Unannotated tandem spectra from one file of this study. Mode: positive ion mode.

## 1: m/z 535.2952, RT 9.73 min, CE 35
84.0823 999
86.0980 621
279.1216 377
307.1148 355
339.1442 468
367.1357 218
535.2947 967

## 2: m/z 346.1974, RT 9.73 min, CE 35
109.0453 999
346.1966 386

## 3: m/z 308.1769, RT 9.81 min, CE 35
98.9848 439
125.0157 548
127.0135 114
168.1771 305
308.1779 999

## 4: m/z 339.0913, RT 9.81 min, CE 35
125.0154 872
126.0188 130
127.0124 999
128.0158 92
178.0441 31
180.0414 41
193.0653 140
194.0717 38
195.0624 146
320.0837 44
337.1007 42
339.0915 68

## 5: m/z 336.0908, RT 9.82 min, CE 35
125.0154 999
126.0189 75
127.0125 194
178.0417 38
193.0652 146
336.0916 194

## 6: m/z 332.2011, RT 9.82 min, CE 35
98.9847 126
135.0808 84
150.0695 58
165.0932 54
177.0909 100
177.1296 54
192.1145 482
193.1210 63
207.1380 999
208.1415 156
332.2017 303

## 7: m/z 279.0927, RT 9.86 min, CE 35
57.0711 129
84.9611 109
101.0611 63
149.0235 999
150.0285 93
201.0487 60
216.9536 85
219.0571 208
219.0603 187
234.9615 138
234.9650 125
239.0893 342
239.0925 107
279.0933 444

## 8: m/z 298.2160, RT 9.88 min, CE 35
84.9612 252
159.0820 177
176.9400 112
186.1280 410
232.9283 357
250.9426 205
253.1626 109
280.2059 999
281.2137 274
298.2165 910

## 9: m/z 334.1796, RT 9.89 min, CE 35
72.0815 999

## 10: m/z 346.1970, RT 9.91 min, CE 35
109.0452 999
110.0485 82
190.1027 80
219.1418 48
231.0613 39
286.1402 46
328.1869 58
346.1978 338

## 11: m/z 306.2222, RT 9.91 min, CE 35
70.0663 54
109.0452 544
110.0494 84
123.0256 52
123.0619 131
137.0409 76
182.1928 235
306.2227 999

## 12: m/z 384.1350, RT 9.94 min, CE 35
70.0664 43
72.0819 70
84.0823 93
161.0598 522
168.1749 734
169.1806 116
198.9761 147
200.9734 382
212.9581 137
214.9527 245
232.1459 757
233.1496 206
382.1378 318
384.1358 999
